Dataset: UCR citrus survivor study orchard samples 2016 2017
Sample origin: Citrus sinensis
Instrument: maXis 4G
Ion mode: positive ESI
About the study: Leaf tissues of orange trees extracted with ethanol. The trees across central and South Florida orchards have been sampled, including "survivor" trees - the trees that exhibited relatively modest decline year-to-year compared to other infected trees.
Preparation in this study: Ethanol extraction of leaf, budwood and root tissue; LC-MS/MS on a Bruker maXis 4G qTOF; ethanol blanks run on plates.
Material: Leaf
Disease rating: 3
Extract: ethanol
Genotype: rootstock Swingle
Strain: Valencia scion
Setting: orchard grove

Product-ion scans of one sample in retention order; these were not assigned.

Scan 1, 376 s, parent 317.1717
strong (>30%): 317.1740
medium (5-30%): 305.0884 288.9628 285.0483 260.9243 258.0989 257.1120 257.0924 251.1940 231.0869 209.9673 150.0593 149.0563 107.0401

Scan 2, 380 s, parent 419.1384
strong (>30%): 394.8198 389.0904 372.0038 368.8792 347.8545 347.3742 342.8915 330.8807 324.2986 319.2894 309.8904 308.9024 305.0031 303.3696

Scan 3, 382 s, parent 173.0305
strong (>30%): 150.0135
medium (5-30%): 170.0406 161.0035 156.9632 151.0114 131.9849 118.9950 115.0246 101.0689 90.8978 80.9912

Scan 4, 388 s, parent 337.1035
strong (>30%): 337.1052
medium (5-30%): 335.1693 330.9374 308.9093 305.0905 298.8825 283.0395 265.1424 251.9108 225.1201 212.1460 198.0822 153.0259 107.0322

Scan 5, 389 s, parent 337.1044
strong (>30%): 337.1057
medium (5-30%): 333.0644 330.9158 312.3833 297.9265 294.9135 293.1247 287.7458 286.8474 264.8439 240.9615 203.1406 103.0700
weak (<5%): 214.8960

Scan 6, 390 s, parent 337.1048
strong (>30%): 337.1021
medium (5-30%): 324.0520 320.9032 308.9050 299.8914 292.0024 281.8923 252.8775 238.8375
weak (<5%): 325.0403 316.1126 260.9086 217.8606 195.0624

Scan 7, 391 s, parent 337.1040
strong (>30%): 337.1049
medium (5-30%): 326.9127 316.1165 314.8850 308.9047 302.1083 274.8839 248.9551 200.1306 195.1250 157.0216 80.9457
weak (<5%): 265.1411 151.1096

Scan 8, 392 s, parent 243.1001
strong (>30%): 223.9183 212.8985 207.9397 199.0354 189.0566 187.0403 131.0519
medium (5-30%): 222.9149 214.1190 206.2018 204.0713 197.0965 190.0500 84.9583

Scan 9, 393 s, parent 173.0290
strong (>30%): 150.0134
medium (5-30%): 170.0358 154.9666 151.0163 149.0197 132.0017 81.0847 74.9735

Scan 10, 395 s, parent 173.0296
strong (>30%): 150.0141
medium (5-30%): 173.0276 167.0074 160.9831 155.0824 152.0349 151.9861 149.9379 132.0037 130.0391 106.0233 104.0100 90.9068
weak (<5%): 149.0163

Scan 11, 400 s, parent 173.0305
strong (>30%): 150.0134
medium (5-30%): 170.0427 168.0209 161.9941 144.0535 132.0023 131.9319 131.0356 129.0561 122.0181 117.1025 97.0084 93.0683 92.8917

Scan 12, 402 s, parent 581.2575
strong (>30%): 581.2565
medium (5-30%): 474.0799 463.8671 380.8513 299.0872
weak (<5%): 537.0272 499.2658 395.1665 355.8643 355.1410 309.9094 309.8378 291.9335 151.0815

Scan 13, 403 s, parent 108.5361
strong (>30%): 98.5112
medium (5-30%): 98.4932 96.0088 87.0001

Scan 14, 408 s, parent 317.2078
strong (>30%): 317.2075 149.0597
medium (5-30%): 303.9232 287.1519 285.0289 279.0727 274.9018 248.9358 212.9166 188.1599 187.1155 149.9221 99.0478 79.0527

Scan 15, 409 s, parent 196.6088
strong (>30%): 193.0597 179.0477 174.9697 170.0396 161.0383 152.0306
medium (5-30%): 176.9749 174.8058 173.0476 171.0466 164.0439 156.0402 135.0009 120.9368

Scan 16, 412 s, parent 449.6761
strong (>30%): 449.6765 130.0487 84.0440
medium (5-30%): 446.2206 388.8861 385.1656 282.1458 282.1001 259.1035 240.0720 221.1021 177.0336 148.0644 131.0277

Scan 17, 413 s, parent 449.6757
strong (>30%): 449.6775 130.0504
medium (5-30%): 441.1568 440.6723 412.1578 388.8851 381.7363 301.7824 282.1134 277.1381 252.1036 177.0323 110.0566 84.0437

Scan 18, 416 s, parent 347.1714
strong (>30%): 347.1728
medium (5-30%): 331.2132 313.2707 301.1125 300.8994 279.1281 276.8858 275.1523 233.0319 156.0319 156.0054 149.0098 141.0285 118.0319

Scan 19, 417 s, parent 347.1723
strong (>30%): 347.1739
medium (5-30%): 345.0981 323.0168 276.0934 236.0043 213.0138 210.0869 192.0409 182.0331 162.0384 156.0355
weak (<5%): 293.9056 290.8891 263.1526

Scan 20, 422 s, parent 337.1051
strong (>30%): 337.1078
medium (5-30%): 333.3844 317.3060 313.9221 309.8982 306.9035 306.3271 294.9117 290.9657 215.9768 212.9158 170.9017 151.1112 93.0720

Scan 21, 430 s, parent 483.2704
strong (>30%): 311.2579
medium (5-30%): 419.5003 338.8996 320.8846 312.2543 311.2185 229.0888 173.0230 155.0089
weak (<5%): 447.2502 423.0387 412.8925 370.8780 163.1461

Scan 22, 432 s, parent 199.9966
strong (>30%): 199.9953 176.9792
medium (5-30%): 196.9913 194.0541 192.9823 178.1978 176.0166 175.9747 174.9721 167.0341 158.9643 157.0313 132.9649 106.9901

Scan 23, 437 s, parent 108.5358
strong (>30%): 106.0353 105.0114 96.0963 96.0050 94.0148

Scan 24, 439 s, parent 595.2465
strong (>30%): 595.2457
medium (5-30%): 590.7452 577.2429 535.2219 504.5079 419.0839 375.0219 369.2228 337.1070 331.2138 300.9897 282.9802 201.0092 158.9942

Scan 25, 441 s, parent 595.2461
strong (>30%): 595.2492
medium (5-30%): 592.0560 540.3242 467.2024 382.1006 369.2353 366.1317 338.1030 337.0956 331.2174 305.1434 301.0010 282.9774 135.9807

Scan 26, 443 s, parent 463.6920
strong (>30%): 463.6929
medium (5-30%): 461.1587 448.1877 447.4901 426.6792 426.1704 383.6588 332.6609 252.0971 177.0385 168.0116 130.0507 84.0436 82.0648

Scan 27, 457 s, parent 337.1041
strong (>30%): 337.1058
medium (5-30%): 335.1719 330.9169 327.8823 327.1878 321.0457 312.9200 308.9067 294.9213 286.9093 271.9301 254.8685 215.8730 133.0555

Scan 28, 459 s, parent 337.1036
strong (>30%): 337.1045
medium (5-30%): 335.2352 327.9028 323.3658 312.9103 307.1108 300.8919 298.9296 294.9114 282.8564 269.8865 261.9191 229.0862 139.1120

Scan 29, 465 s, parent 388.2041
strong (>30%): 379.1941 346.2204 345.2200 299.1136 233.0954
medium (5-30%): 379.6899 364.2295 352.1922 351.1904 344.7138 327.8922 259.2066 120.9650 97.0310

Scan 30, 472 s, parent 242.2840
strong (>30%): 215.8844 213.9814 207.1349 201.0554 200.9401 195.0621 172.9507 154.9381 136.9302 118.9316
medium (5-30%): 223.1704 208.9712 138.9308 124.0885

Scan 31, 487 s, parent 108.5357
strong (>30%): 96.0094 87.0042
medium (5-30%): 107.0184 105.0133

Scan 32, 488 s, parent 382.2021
strong (>30%): 382.1998 285.0980
medium (5-30%): 363.0361 341.1203 337.8656 335.1907 330.9018 321.8569 321.0555 303.1090 280.8620 267.0849 151.0401 128.0409

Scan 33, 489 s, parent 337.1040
strong (>30%): 337.1050
medium (5-30%): 335.3047 313.3789 310.0730 309.8873 308.9040 306.8994 300.9026 294.0488 292.9009 272.9106 230.8727 214.9023 151.0942

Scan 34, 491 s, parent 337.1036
strong (>30%): 337.0988
medium (5-30%): 334.9405 330.8882 325.9048 320.2283 312.9382 308.9132 298.3633 294.9763 291.9117 288.1754 287.0540 222.9277 211.0585

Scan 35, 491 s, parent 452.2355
strong (>30%): 452.2348 285.1012
medium (5-30%): 394.8136 386.8461 324.1184 313.2710 286.1075 267.0884 228.0815
weak (<5%): 333.1146 303.1145 261.1419 239.2361 236.1505

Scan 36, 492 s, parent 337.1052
strong (>30%): 337.1074
medium (5-30%): 335.2502 331.2209 322.7668 313.9509 312.9335 310.9130 308.9023 258.8756 233.8871 210.0239 125.0181 123.1180 90.9715

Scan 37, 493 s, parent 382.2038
strong (>30%): 382.2013 285.0968
medium (5-30%): 360.3208 344.8451 313.1262 271.1012 264.8952 249.0811 243.0927 234.0774 233.8917 233.1160 219.0233 179.1443

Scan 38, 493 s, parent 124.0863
strong (>30%): 124.0846
medium (5-30%): 120.9821 119.0221 113.9595 108.9547 88.0230 84.9611

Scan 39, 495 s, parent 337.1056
strong (>30%): 337.1032
medium (5-30%): 335.2333 319.2262 308.8953 305.1653 300.8982 299.8936 291.1947 290.9286 245.1466 238.9452 152.0974 111.1212
weak (<5%): 292.2032

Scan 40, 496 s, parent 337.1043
strong (>30%): 337.1015
medium (5-30%): 330.9238 319.2361 296.9052 293.1985 291.1921 290.8935 287.8876 286.9404 261.8570 237.0711 136.0010 97.0659 93.0670

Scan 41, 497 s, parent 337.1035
strong (>30%): 337.1050 291.1961
medium (5-30%): 335.2038 324.8965 318.0619 309.9072 302.9162 300.9030 290.8886 286.8182 274.9009 272.9373 254.8523 194.9066

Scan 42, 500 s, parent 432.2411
strong (>30%): 432.2412
medium (5-30%): 430.7315 385.1948 376.9001 368.8737 367.1759 349.1751 346.8454 317.1784 290.6789 243.0909 211.0629 137.1328 91.0369

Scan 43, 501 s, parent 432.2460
strong (>30%): 432.2443
medium (5-30%): 418.3402 409.1697 406.8892 395.8971 389.1806 388.8833 386.1921 370.8863 368.1771 367.1759 349.1638 253.1962 167.0441

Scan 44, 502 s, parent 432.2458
strong (>30%): 432.2457
medium (5-30%): 429.4940 403.7940 385.1955 368.1763 367.1773 349.1715 335.1836 294.1293 293.1360 287.1187 274.9019 269.1096 258.0973

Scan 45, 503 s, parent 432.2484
strong (>30%): 432.2446
medium (5-30%): 430.3364 430.2158 421.2243 385.1960 367.1812 349.1676 335.2648 335.1914 293.1309 287.1203 219.0943 199.1288 185.0600

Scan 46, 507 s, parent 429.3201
strong (>30%): 429.3183
medium (5-30%): 403.3522 372.3457 367.1781 360.8741 336.8818 335.2510 335.1838 319.8658 293.0959 288.8927 229.0791 97.1079 91.0382

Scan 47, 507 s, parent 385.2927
strong (>30%): 385.2880
medium (5-30%): 360.8404 327.8854 312.9040
weak (<5%): 383.3307 359.0203 334.8938 309.0994 300.8944 280.0666 276.8530 268.9657 226.8064 117.0507

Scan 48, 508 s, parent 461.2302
strong (>30%): 461.2343 281.1031
medium (5-30%): 411.3223 398.8402 347.7054 335.2631 331.1234 299.9171 299.1181 294.0984 285.0991 282.8895 241.0921 181.0441

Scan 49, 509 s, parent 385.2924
strong (>30%): 385.2900
medium (5-30%): 375.1140 366.1160 357.1934 351.4043 338.0888 328.8413 328.1546 327.2707 268.8720 241.1938 228.9312 176.1484 116.9898

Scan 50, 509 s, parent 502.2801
strong (>30%): 502.2803
medium (5-30%): 443.8302 424.2370 417.8341 386.1923 385.1992 374.6554 374.1566 367.1780 342.1195 288.1192 257.2484 247.0866 91.0374

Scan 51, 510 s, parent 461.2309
strong (>30%): 461.2323 299.1149 281.0999
medium (5-30%): 422.3206 422.2784 412.1559 372.8436 365.0687 364.0364 336.2049 331.1202 283.1689 121.0694 83.0855

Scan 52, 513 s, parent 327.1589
strong (>30%): 308.3473 307.8841 285.1055 263.9111 261.7584 239.0695 190.0755 157.9698 154.1271 83.0615
medium (5-30%): 317.8912 255.8862 253.0869 241.0365

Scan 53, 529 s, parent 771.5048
strong (>30%): 771.5039 609.4456
medium (5-30%): 675.1835 673.9862 611.4544 610.4596 610.4153 593.7684 579.7433 556.9706 539.3696 402.8374 366.0005 270.8619

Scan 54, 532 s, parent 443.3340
strong (>30%): 443.3318
medium (5-30%): 424.8684 422.0417 403.1976 395.8845 388.0925 339.3935 337.2444 301.8935 250.9356 168.9921 129.0511 109.1026
weak (<5%): 360.1681

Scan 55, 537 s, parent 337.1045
strong (>30%): 337.1056
medium (5-30%): 335.1889 305.0509 303.2452 303.2014 294.0923 227.0805 227.0487 225.0511 224.9398 175.0384 169.0181 151.1028 138.9665

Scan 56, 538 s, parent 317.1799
strong (>30%): 317.1778
medium (5-30%): 315.1742 314.1936 313.0223 285.1321 275.2035 261.1241 257.0824 245.1130 186.1079 177.9908 149.0556 123.1189 105.0329

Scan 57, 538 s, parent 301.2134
strong (>30%): 301.2170
medium (5-30%): 292.9082 276.0595 267.9452 267.1430 266.9489 248.9477 231.1000 230.9262 223.1178 221.1549 215.9784 175.0399 98.9757

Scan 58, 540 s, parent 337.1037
strong (>30%): 337.1011
medium (5-30%): 335.2418 335.1283 330.9163 305.3694 300.8988 289.0178 285.1750 283.1698 267.9139 235.9297 217.0849 207.9940 170.9614

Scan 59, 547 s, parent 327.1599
strong (>30%): 309.2313 304.9403 297.1097 296.0244 285.0587 281.0908 278.9832 271.1010 256.0676 253.0859 250.1149 241.0505 240.0763 217.0445

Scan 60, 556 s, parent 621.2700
strong (>30%): 621.2700
medium (5-30%): 549.2513 547.2244 521.2490 447.2180 433.1971
weak (<5%): 593.2798 520.2445 477.2251 475.2121 474.2106 448.2350 420.2268 420.1984

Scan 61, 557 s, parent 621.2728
strong (>30%): 621.2684
medium (5-30%): 593.2712 549.2512 547.2290 520.2331 519.2307 476.2142
weak (<5%): 558.0197 474.2026 461.1872 448.2315 433.1974 431.1868 417.9757

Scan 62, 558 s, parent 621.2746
strong (>30%): 621.2708
medium (5-30%): 597.2742 593.2787 568.7001 561.2856 549.2512 547.2190 521.2584 519.2387 505.2733 474.2383 446.2430 445.1913 374.3294

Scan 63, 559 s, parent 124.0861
strong (>30%): 124.0851
medium (5-30%): 84.9579
weak (<5%): 121.0341 115.9669 107.0588 106.9901 78.9808

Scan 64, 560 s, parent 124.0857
strong (>30%): 124.0852
medium (5-30%): 115.9634 113.9643 100.0293 97.0260 91.9285 84.9579

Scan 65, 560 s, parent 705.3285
strong (>30%): 609.2649 608.2614
medium (5-30%): 610.2757 607.2511 536.2342 535.2337 476.2180 475.2106 447.2122
weak (<5%): 550.2391 549.2450 503.2065 372.2248 335.2576

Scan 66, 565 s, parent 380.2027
strong (>30%): 380.2052 299.1138
medium (5-30%): 360.8744 341.6893 338.2300 333.8521 317.1899 300.1236 281.1083 264.9291 212.9286 203.0582 151.1455 127.0251

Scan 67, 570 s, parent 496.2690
strong (>30%): 488.2651 487.7666 487.2576
medium (5-30%): 489.2543 357.1573 349.1626 335.2556 335.1894 333.1761 317.1757 315.1613 311.0679 259.1959 180.0288

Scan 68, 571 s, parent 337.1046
strong (>30%): 320.8796 312.3232 308.9035 294.1680 291.9026 289.8968 270.8790 269.9147 248.9425 222.9796 170.9589 148.1120 139.9874 83.0187

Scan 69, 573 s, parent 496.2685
strong (>30%): 488.2643 487.7703 487.2637
medium (5-30%): 493.7786 351.1802 349.1740 348.1520 336.1793 335.2567 335.1955 335.1604 333.2494 317.1855 141.0908

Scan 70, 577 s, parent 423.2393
strong (>30%): 423.2424 367.1823 349.1679
medium (5-30%): 415.2465 406.9663 368.1806 364.8703 364.8344 318.8783 299.1134 291.8199 284.1338 264.1160 223.1126

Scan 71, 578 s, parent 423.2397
strong (>30%): 423.2413 349.1724
medium (5-30%): 387.8610 375.8552 367.1814 367.1505 330.2611 297.1013 287.1174 284.1388 252.0996 237.1094 231.0966 223.0690

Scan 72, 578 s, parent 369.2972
strong (>30%): 369.2987
medium (5-30%): 355.3825 344.0304 338.8987 327.8807 323.8506 323.0601 302.8485 293.2029 271.8974 267.0700 121.0980 121.0316 95.0463

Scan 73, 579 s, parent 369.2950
strong (>30%): 369.2973
medium (5-30%): 344.9301 336.8997 327.3909 327.2098 302.8849 231.1042 229.1095 166.1669 131.0844
weak (<5%): 364.8541 290.8920 183.0282

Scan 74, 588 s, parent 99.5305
strong (>30%): 97.0073 88.9975 88.0219 88.0076

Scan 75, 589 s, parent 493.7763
strong (>30%): 493.7747 453.0738 444.7379 444.2397 402.8487 365.1511 320.8846 316.1196 313.2716 287.1169 285.1083 284.1383 267.0890 255.0921

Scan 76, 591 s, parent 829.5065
strong (>30%): 829.5040
medium (5-30%): 825.9622 650.4304 530.3982 519.2982
weak (<5%): 733.4590 568.8077 549.4901 520.2885 507.4029 473.9041 390.2195 335.8511 265.8943

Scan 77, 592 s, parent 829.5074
strong (>30%): 829.5103
medium (5-30%): 551.2876 519.3005 507.4018
weak (<5%): 827.0003 825.9808 730.7490 669.4852 508.3943 423.2347 413.2040 333.2005 313.2791 184.0748

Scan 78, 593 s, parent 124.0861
strong (>30%): 124.0852
medium (5-30%): 84.9634

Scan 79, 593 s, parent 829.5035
strong (>30%): 829.5041
medium (5-30%): 826.4724 825.9606 530.3894 520.2959 519.2885 507.4088 499.0672 335.2540 333.2036 243.0823 147.1140
weak (<5%): 545.2021 339.1749

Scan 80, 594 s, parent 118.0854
strong (>30%): 118.0856
medium (5-30%): 85.9463

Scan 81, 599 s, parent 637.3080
strong (>30%): 637.3082 581.2424
medium (5-30%): 582.2437 525.1785 393.0908 337.0225 239.0491 141.0669
weak (<5%): 581.3059 581.1479 515.2573 469.1144 394.0943 147.1152

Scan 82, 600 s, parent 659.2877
strong (>30%): 659.2885
medium (5-30%): 657.2930 623.0333 611.2495 597.8077 596.0517 588.9723 585.7368 584.9329 555.2693 524.2379 394.2176 251.9079 158.1169

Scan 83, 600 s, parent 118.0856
strong (>30%): 118.0855
medium (5-30%): 76.9332

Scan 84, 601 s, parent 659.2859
strong (>30%): 656.3994 655.3828 639.3186 638.2794 601.7481 598.2402 519.4163 422.1020 391.1407 376.2733 242.2124 136.0639 109.0983 80.9463

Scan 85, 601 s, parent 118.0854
strong (>30%): 118.0855
medium (5-30%): 111.9561

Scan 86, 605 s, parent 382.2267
strong (>30%): 331.2149
medium (5-30%): 349.2301 341.1898 337.8804 333.8678 332.2187 317.8888 313.2025 313.1439 313.1035 218.9908 215.0913 147.1261 121.1001

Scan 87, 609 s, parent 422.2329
strong (>30%): 422.2321
medium (5-30%): 389.4627 383.1711 376.8905 367.1630 365.1612 354.2285 347.1561 336.9292 332.2332 331.2063 329.1459 239.9084 181.1197

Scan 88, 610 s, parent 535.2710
strong (>30%): 535.2697
medium (5-30%): 447.2199 435.2545 433.2036
weak (<5%): 520.5218 507.2813 478.2761 461.2372 436.2726 434.2568 419.2252 406.2141 405.2127 284.1125

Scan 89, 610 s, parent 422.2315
strong (>30%): 422.2343 365.1616
medium (5-30%): 419.7407 383.1836 335.2588 331.2160 313.2064 273.0987 261.2209 252.8190 145.0754 136.0384 121.1003 85.0280

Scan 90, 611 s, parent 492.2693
strong (>30%): 492.2721
medium (5-30%): 452.3190 450.3871 413.2218 411.7310 375.3377 365.1592 347.1570 330.0976 310.8738 308.9007 184.0059 180.0435 175.0420

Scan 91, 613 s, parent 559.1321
strong (>30%): 559.1329
medium (5-30%): 515.1988 455.3265 373.1019 333.1944
weak (<5%): 557.3609 510.7438 454.3137 438.7863 372.0909 355.2009 145.0772 133.0907 127.1555
